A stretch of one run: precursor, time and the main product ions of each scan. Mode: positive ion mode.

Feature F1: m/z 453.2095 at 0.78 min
115.0353 2
171.1194 2
231.0800 2
293.8752 2
295.1436 2
301.1417 2
302.8811 2
320.7655 2
371.2344 2
393.2105 6
411.8293 3
450.7386 2
451.2161 33
453.2106 100

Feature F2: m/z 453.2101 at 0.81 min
81.0697 4
89.0612 4
132.9603 3
163.0230 3
171.1451 3
222.9814 3
223.0383 3
321.2482 4
393.2073 5
395.1275 3
413.2199 3
451.1682 4
451.2168 40
453.2090 100

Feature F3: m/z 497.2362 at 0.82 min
133.0879 7
180.9959 4
195.0674 6
207.0580 6
216.9447 7
285.0966 4
317.1088 4
390.8108 5
437.2250 6
437.8513 5
466.2318 7
487.1040 5
495.2352 26
497.2342 100

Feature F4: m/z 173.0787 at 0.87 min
88.0157 9
102.9715 7
122.0197 11
142.9669 9
149.9392 4
150.0141 11
154.9690 12
173.0765 100

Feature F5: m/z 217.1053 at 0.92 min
88.9531 3
112.9719 12
115.0528 7
121.1080 11
140.9642 9
144.1014 3
151.9321 10
156.9733 4
161.9642 4
173.1064 11
180.9125 5
193.1338 19
194.9414 7
217.1050 100

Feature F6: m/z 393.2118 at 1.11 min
149.0212 6
158.9966 4
200.1355 4
222.8901 4
230.9185 4
268.8925 4
299.1354 4
326.1498 4
341.2475 6
347.1833 9
355.1924 4
383.8262 4
391.1991 4
393.2098 100

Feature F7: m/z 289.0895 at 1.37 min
131.9578 5
192.9023 10
203.0187 10
209.9422 4
219.0139 8
219.0493 8
220.0022 6
247.0889 7
255.9190 7
265.8957 15
266.0101 8
271.2336 10
287.1427 8
289.0894 100

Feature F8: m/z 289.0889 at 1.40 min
190.9956 66
200.9736 84
202.0183 63
203.0199 45
211.9135 68
212.9364 87
218.0771 32
228.0245 61
231.0845 100
241.0278 63
267.0484 71
287.1076 84
287.1491 58

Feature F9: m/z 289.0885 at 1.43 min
85.0966 13
128.9991 10
131.9737 9
158.9821 10
163.0434 10
165.1698 18
167.2092 5
169.0804 10
213.0307 7
227.1988 12
246.8642 9
265.9751 8
289.0915 100

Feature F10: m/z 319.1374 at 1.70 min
81.0689 11
114.0601 16
131.0753 15
145.0169 11
151.0926 14
207.0596 22
263.0082 11
267.0424 10
278.8734 14
300.2571 15
303.1393 14
313.8892 11
317.1602 13
319.1405 100

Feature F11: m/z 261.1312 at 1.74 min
123.0972 9
154.9414 11
162.0558 8
169.0483 6
171.0654 9
218.0079 9
236.9169 7
242.1783 11
255.0410 11
261.1337 100

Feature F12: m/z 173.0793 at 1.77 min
90.9027 14
102.9723 12
108.9119 7
122.0213 13
128.0468 16
130.0868 11
130.9686 17
131.9317 10
132.0041 11
149.9407 10
153.9549 10
173.0772 100

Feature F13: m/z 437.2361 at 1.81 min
84.0450 5
173.9982 7
204.0659 7
214.9543 6
310.1602 6
321.1222 6
330.1768 6
331.2085 6
335.1674 8
341.9033 6
362.8266 5
382.0359 8
414.8376 5
437.2367 100

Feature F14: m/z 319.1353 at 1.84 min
112.0786 15
149.0115 14
184.1632 8
198.1202 14
245.0056 10
261.1306 15
272.9609 11
280.9088 9
285.8890 14
296.9101 11
301.1323 7
303.2628 12
317.2146 19
319.1386 100

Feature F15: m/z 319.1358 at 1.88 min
102.8547 13
123.1184 13
125.1319 13
144.1029 14
149.0203 9
203.8973 10
222.0094 11
223.0296 14
249.1226 11
273.0644 10
280.9405 11
303.1419 20
305.0132 11
319.1402 100

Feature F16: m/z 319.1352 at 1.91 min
104.9972 9
124.0846 10
131.0007 8
194.1257 8
208.0072 7
211.0263 10
244.9106 7
248.0335 4
250.0334 4
262.0550 8
317.1175 10
319.1385 100

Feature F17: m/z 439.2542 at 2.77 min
80.0555 8
89.0605 87
90.0629 7
122.0649 7
133.0859 74
144.0767 29
146.0931 6
155.0966 10
164.1043 9
166.0904 23
177.1129 32
188.1010 14
221.1378 14
437.2345 100

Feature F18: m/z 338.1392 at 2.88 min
222.0927 12
236.0694 18
237.0766 12
277.1139 10
279.0871 23
280.0977 17
294.1072 21
305.0688 12
307.0628 8
308.0909 25
309.0939 8
322.1064 32
323.1125 27
338.1356 100

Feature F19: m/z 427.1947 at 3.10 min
105.0705 7
121.1030 13
133.1028 7
135.0877 9
143.1066 19
147.1180 17
163.1094 8
165.1267 10
307.1466 7
308.1568 7
365.1545 12
425.1777 34
425.2166 7
427.1953 100

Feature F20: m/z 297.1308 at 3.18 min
95.0869 9
109.0674 5
135.1161 5
153.1277 11
154.1306 8
175.1068 7
215.1317 9
235.1305 16
236.1371 5
237.1094 25
238.1154 6
277.0929 5
295.1503 100
297.1284 93

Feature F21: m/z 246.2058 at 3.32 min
86.0583 4
142.0986 5
156.1754 4
171.0202 2
184.1684 100
185.1731 13
218.2119 23
228.2284 3
246.2075 18

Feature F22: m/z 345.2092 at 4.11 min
81.0714 11
87.0460 100
129.0876 12
135.1217 13
137.1300 17
149.0267 12
165.0706 12
177.1685 11
207.1713 21
209.1957 13
223.1650 22
300.2011 15
343.2045 32
343.2461 11

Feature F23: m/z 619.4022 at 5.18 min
81.0708 1
89.0603 4
91.0558 2
121.0662 2
131.0828 2
133.0852 4
145.1027 2
166.0912 2
257.2264 4
317.2469 3
419.2225 2
501.3089 2
617.3879 54
619.4020 100

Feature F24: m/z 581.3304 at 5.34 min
83.0852 1
89.0595 5
95.0859 3
121.1010 2
133.0832 2
227.2001 100
228.2034 12
229.2055 2
271.2300 2
401.2637 4
461.2919 2
521.3116 4
579.3507 8
581.3293 59

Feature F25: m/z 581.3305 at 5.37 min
81.0706 2
89.0596 5
95.0867 5
133.1018 2
227.2010 100
228.2035 20
271.2296 2
401.2690 5
459.3108 2
461.2831 4
521.3056 6
522.3186 2
579.3475 8
581.3307 49

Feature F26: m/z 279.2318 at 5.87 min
81.0706 61
82.0747 16
95.0847 76
97.1018 11
109.1015 63
123.1160 49
137.1319 26
151.1512 12
167.0996 13
195.1370 16
209.1554 11
243.2164 12
261.2207 13
279.2299 100

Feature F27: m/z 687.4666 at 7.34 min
89.0591 1
109.1000 1
133.0860 1
177.1125 1
227.1991 1
228.2014 1
311.2929 4
312.2956 3
313.3014 1
403.1899 2
684.5120 1
684.5602 1
685.4868 17
687.4655 100

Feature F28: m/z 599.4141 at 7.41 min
89.0604 1
227.2006 5
228.2054 1
311.2986 1
312.2976 1
315.1393 1
553.4030 1
579.4839 1
596.4316 1
597.4344 3
599.4139 100

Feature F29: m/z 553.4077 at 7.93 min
91.0574 1
109.0997 2
133.0868 2
135.1196 2
157.1045 2
205.1647 2
227.2009 11
228.1994 2
246.1560 2
277.2263 1
321.2552 2
331.2589 2
551.4247 3
553.4070 100

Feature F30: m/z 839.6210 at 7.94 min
171.1382 13
172.1407 2
199.1692 12
200.1721 1
227.2007 100
228.2039 15
229.2086 1
255.2319 11
256.2360 2
283.2618 14
284.2667 3

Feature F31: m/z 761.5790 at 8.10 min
117.0920 2
171.1379 100
172.1420 11
227.2000 2
255.2311 2
283.2641 7
284.2638 1
303.2172 1
309.2791 90
310.2826 19
311.2910 3
757.5419 20
758.5477 28
759.5530 9

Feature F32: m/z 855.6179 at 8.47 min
171.1386 6
199.1699 13
200.1725 4
227.2003 36
228.2037 9
255.2319 39
256.2349 9
283.2655 6
309.2777 6
311.2933 5
851.6689 4
852.6782 15
853.6827 7
855.6168 100

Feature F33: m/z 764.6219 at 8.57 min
171.1387 15
199.1692 20
227.2008 100
228.2037 17
229.2064 2
255.2316 100
256.2349 16
283.2640 8
284.2648 2
309.2768 10
311.2938 13
312.2972 4
762.6058 2
764.6248 48

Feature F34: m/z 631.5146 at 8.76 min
85.1031 1
171.1379 1
199.1692 11
200.1736 1
227.2004 94
228.2040 14
229.2066 1
255.2317 100
256.2352 15
257.2384 1
283.2629 12
284.2638 3
311.2901 2

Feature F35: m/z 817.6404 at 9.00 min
95.0874 1
97.1028 1
227.2007 100
228.2043 16
255.2336 1
271.2260 1
283.2648 1
309.2790 93
310.2814 16
311.2848 4
359.2827 1
813.6094 46
814.6100 54
815.6140 15

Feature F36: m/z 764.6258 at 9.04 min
199.1688 13
227.2006 100
228.2031 13
229.2056 2
255.2319 49
256.2364 7
283.2631 100
284.2664 16
311.2959 18
312.2957 5
513.3451 2
569.3975 2
747.5901 2
764.6261 52

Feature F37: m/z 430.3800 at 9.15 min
119.0864 3
121.0642 10
136.0884 5
137.0957 10
149.0977 8
163.1124 5
164.0829 16
165.0911 100
166.0937 9
177.0925 9
191.1072 8
205.1243 11
219.1388 5
430.3799 74

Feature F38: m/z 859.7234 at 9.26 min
227.2003 7
255.2321 24
256.2344 3
283.2634 27
284.2682 4
311.2945 100
312.2972 19
313.3030 1
855.6183 1
856.6150 1

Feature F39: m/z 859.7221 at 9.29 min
227.2004 28
228.2029 4
255.2311 52
256.2350 6
283.2629 57
284.2692 7
311.2942 100
312.2977 25
313.3004 3

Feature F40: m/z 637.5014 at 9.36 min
89.0648 3
157.1031 2
177.1128 2
227.1983 17
251.1643 2
256.2279 2
264.2653 3
268.2424 3
309.2774 11
311.2938 6
312.2898 3
409.2940 2
593.7300 3
637.5015 100

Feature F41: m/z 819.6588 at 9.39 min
95.0861 1
227.2012 100
228.2046 13
229.2099 2
255.2319 70
256.2357 11
271.2291 2
281.2433 1
283.2639 80
284.2674 12
311.2951 86
312.2989 16
355.3267 1
443.3712 2

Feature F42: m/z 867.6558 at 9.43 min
431.1850 6
445.2042 6
446.2109 7
447.2173 7
459.2196 11
460.2246 16
461.2350 8
533.2567 28
534.2603 10
592.2684 18
593.2758 45
594.2759 13
864.7102 6
867.6547 100

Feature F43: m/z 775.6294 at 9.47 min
95.0863 4
111.0914 2
227.2005 75
228.2056 16
255.2325 100
256.2343 12
257.2392 3
283.2168 2
283.2627 90
284.2660 14
285.2756 2
311.2938 79
312.2973 25
313.2998 3

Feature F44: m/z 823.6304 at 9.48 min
227.2032 4
228.2051 2
255.2311 4
256.2350 2
284.2694 2
309.2742 1
311.2913 2
312.2966 2
613.3784 1
815.7517 1
819.6685 1
820.6805 9
821.6993 7
823.6308 100

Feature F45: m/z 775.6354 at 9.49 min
136.0235 3
220.9518 3
227.2017 100
228.2051 19
229.2070 4
243.2626 3
255.2334 67
256.2389 8
283.2638 81
284.2648 8
285.2689 4
311.2950 74
312.2969 20
664.4614 3

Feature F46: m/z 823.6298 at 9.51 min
117.0918 1
175.1357 1
227.2002 1
255.2321 3
283.2658 4
307.2656 1
310.2825 1
311.3025 4
312.2970 1
313.1635 1
819.6799 2
820.6865 4
821.6897 8
823.6312 100

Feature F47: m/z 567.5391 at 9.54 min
81.0711 18
95.0882 30
99.1180 18
109.1024 20
115.0783 13
135.1206 18
149.1383 19
249.2629 17
265.2552 100
266.2547 31
283.2703 36
285.2820 46
309.2806 14
310.3189 20

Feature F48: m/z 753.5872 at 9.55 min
255.2272 1
309.2838 1
497.3436 1
753.5883 100

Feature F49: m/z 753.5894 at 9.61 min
161.1306 3
227.2072 5
235.2565 3
239.1852 4
255.2332 9
283.2587 2
295.2597 4
339.3336 2
553.4226 4
751.0281 3
751.3834 2
751.4794 4
751.6321 2
753.5854 100

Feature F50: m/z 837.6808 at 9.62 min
101.1002 1
109.1021 2
118.0940 1
269.2563 3
283.2643 4
284.2689 1
311.2870 1
312.3022 1
326.2969 1
833.7147 3
835.5566 1
835.5960 1
835.6614 2
837.6821 100

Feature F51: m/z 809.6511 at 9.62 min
121.1056 1
123.1160 1
242.2942 1
283.2660 3
309.3734 1
311.2964 1
312.3038 1
527.3943 1
578.3143 1
805.6230 1
806.6048 2
806.6976 1
807.6141 1
809.6519 100

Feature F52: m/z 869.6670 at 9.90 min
283.2605 4
284.2611 3
447.2182 2
459.2217 3
460.2160 3
461.2343 3
533.2501 3
534.2559 1
592.2678 5
593.2751 12
594.2818 5
865.7030 2
867.6917 10
869.6686 100

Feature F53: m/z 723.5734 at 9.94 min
157.1168 4
253.1292 4
311.2963 4
318.1197 5
335.1656 27
347.2048 5
371.1978 6
389.2037 4
421.3634 6
457.2853 9
601.4562 6
602.4698 9
603.4683 5
723.5737 100

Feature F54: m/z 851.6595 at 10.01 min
89.0591 1
117.0912 1
255.2351 2
256.2404 1
283.2637 22
284.2649 8
285.2679 1
309.2800 20
310.2824 4
311.2942 2
807.9979 1
848.7191 25
849.7245 11
851.6599 100

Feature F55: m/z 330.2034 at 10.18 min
95.0838 22
98.9846 19
124.0859 63
134.0911 21
148.0886 44
149.0818 19
165.1138 79
166.1015 56
207.0036 19
207.1266 100
208.1256 25
230.1390 33
230.9052 20
308.8941 49

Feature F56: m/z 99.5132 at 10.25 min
88.0063 32
89.9545 4
92.9496 5
95.0577 3
97.0104 100
98.0088 16

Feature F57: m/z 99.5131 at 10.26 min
74.9378 1
79.0007 1
83.0886 1
87.0042 4
88.0051 16
91.9355 2
93.0055 1
96.0108 10
97.0100 100
98.0087 7

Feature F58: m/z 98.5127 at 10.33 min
78.0007 14
86.0071 17
87.0047 88
87.9840 7
88.0032 8
89.9514 5
90.9462 7
95.0109 4
96.0107 100
97.0109 23

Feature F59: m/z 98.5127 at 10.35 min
74.9559 3
81.9983 4
86.0061 3
87.0046 28
87.9817 1
88.0057 12
90.9466 5
96.0100 100
96.0856 2
97.0099 31

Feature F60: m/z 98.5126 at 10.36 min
74.9540 7
78.0061 12
85.0223 9
86.0053 16
87.0051 67
88.0014 12
88.9509 6
90.9486 10
95.0113 17
96.0098 100
97.0114 19

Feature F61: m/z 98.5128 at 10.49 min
74.9514 4
79.0198 12
86.0065 32
87.0051 89
95.0128 36
96.0106 100

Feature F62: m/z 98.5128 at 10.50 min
74.9517 6
78.0000 24
80.9282 4
84.8967 3
86.0050 5
87.0054 51
95.0112 8
96.0100 100
97.0117 8

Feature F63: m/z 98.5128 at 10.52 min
77.9993 23
86.0066 28
86.0303 9
87.0048 100
89.9504 12
90.9515 19
95.0089 11
95.0790 11
96.0104 82

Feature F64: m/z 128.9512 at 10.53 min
114.0296 25
114.9716 100
117.9796 10
120.9623 23
124.9636 25
128.9497 77

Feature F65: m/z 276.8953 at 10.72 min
169.9369 30
178.8725 18
183.9107 54
185.9297 45
195.9100 41
197.8882 38
203.9415 22
213.9230 100
214.9236 28
231.9340 38
234.9600 21
253.8822 26
254.9506 34
256.8885 20

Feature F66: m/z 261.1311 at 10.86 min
154.9307 10
162.9296 9
166.9814 19
171.9921 9
172.0889 11
201.9266 11
214.9287 8
231.2526 9
237.9400 8
238.0071 8
249.8346 8
255.9225 9
258.8009 11
261.1306 100

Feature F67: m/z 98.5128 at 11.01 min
88.0228 16
90.9494 37
96.0101 100

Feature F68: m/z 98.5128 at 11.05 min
74.9554 9
84.9538 8
86.0065 19
87.0048 100
95.0114 10
96.0116 67

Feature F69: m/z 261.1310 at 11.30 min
90.9723 8
130.9967 7
148.9725 9
150.1017 7
155.1388 5
190.8705 8
196.9135 7
209.0685 5
210.0105 4
214.9319 8
219.2397 4
226.8918 6
261.1312 100

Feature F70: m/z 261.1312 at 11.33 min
102.0929 16
119.0843 7
127.0724 7
138.9859 5
164.9982 5
166.9874 7
168.9258 5
206.9378 7
207.0892 6
211.1188 3
236.9860 4
237.9059 3
259.1147 7
261.1307 100

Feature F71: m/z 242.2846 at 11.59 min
105.0452 13
184.1259 4
197.1354 6
201.1819 10
242.2870 100

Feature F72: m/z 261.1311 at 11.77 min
116.0526 15
123.1203 15
129.0707 12
190.1615 12
190.8766 8
193.1949 5
201.1219 10
206.8614 11
221.0631 9
236.8818 11
261.1300 100

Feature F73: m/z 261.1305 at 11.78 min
204.0652 9
243.2145 13
257.0981 8
261.1287 100

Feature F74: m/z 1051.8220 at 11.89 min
133.0873 1
283.2638 100
284.2666 16
285.2733 2
311.2943 74
312.2974 20
313.2998 2
355.3242 1
415.3429 1
416.3556 1
443.3704 2
553.5406 1
1051.8292 1

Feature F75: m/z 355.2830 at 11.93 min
83.0887 16
107.0843 13
110.0980 22
111.8566 11
126.1450 14
133.0961 19
229.1579 16
321.3147 15
337.2688 18
338.3436 26
339.3423 11
341.1583 11
353.1970 10
355.2852 100

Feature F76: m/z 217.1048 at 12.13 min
164.9733 13
170.1613 15
172.1314 10
180.1461 15
203.1335 15
217.1050 100

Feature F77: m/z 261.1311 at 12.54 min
118.8933 13
193.1223 11
208.8681 8
241.2381 9
244.1231 10
259.1179 9
259.2714 15
261.1310 100

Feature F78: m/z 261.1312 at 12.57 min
138.1066 9
149.9346 10
170.9395 10
175.8791 9
207.1233 9
225.8866 9
226.8880 8
227.8792 4
231.8958 5
259.1279 12
261.1315 100

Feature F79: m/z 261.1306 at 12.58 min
124.1251 19
168.9306 12
192.8813 11
205.8893 11
209.8835 10
236.8824 5
241.8775 7
254.8778 17
259.1073 11
261.1291 100

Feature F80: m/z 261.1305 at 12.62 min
139.8897 13
158.8785 17
166.9126 8
188.9695 9
190.8833 15
231.9068 13
251.9184 9
259.1729 13
261.1301 100

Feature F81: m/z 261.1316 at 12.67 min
189.9603 19
201.0175 14
208.8787 17
210.9206 12
215.9043 10
226.8880 10
231.8987 17
239.8856 10
261.1338 100

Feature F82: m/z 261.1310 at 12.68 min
166.9302 9
207.8707 10
226.8867 8
261.1286 100

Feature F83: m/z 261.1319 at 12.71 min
78.9503 10
118.9742 9
152.0219 9
156.9921 9
185.0122 12
192.9434 6
214.0202 9
215.1397 10
215.2502 5
225.8874 8
237.8763 9
238.0023 10
243.8526 12
261.1293 100

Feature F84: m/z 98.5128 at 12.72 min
77.0011 6
86.0079 46
87.0064 60
87.0802 14
87.1050 19
95.0107 30
96.0099 100

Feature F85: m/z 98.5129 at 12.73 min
87.0053 100
90.9468 8
95.0104 19
96.0103 69
97.0083 14

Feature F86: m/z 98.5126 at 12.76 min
85.9695 8
85.9963 8
87.0064 42
90.9489 5
95.0101 11
96.0094 100
97.0100 17

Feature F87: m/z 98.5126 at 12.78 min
78.9961 8
81.0685 8
84.0046 9
86.0070 19
87.0041 54
90.9477 7
94.9955 10
96.0109 100
96.9788 9
97.0090 53

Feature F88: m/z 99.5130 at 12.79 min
74.9368 3
87.0041 69
88.0009 9
88.9887 9
90.9487 5
92.9493 11
96.0099 100
97.0118 51
98.0086 6

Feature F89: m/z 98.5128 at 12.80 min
79.0012 11
84.0055 9
86.1011 11
87.0048 55
88.9545 9
90.9530 10
96.0105 100
96.0649 8
97.0101 33

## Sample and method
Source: Homo sapiens
Acquired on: maXis
Study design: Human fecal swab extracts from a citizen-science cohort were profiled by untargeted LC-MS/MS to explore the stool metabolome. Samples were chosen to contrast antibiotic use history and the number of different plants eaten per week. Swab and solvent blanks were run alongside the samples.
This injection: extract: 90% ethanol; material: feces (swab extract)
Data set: AMG 500 09202016
Tags: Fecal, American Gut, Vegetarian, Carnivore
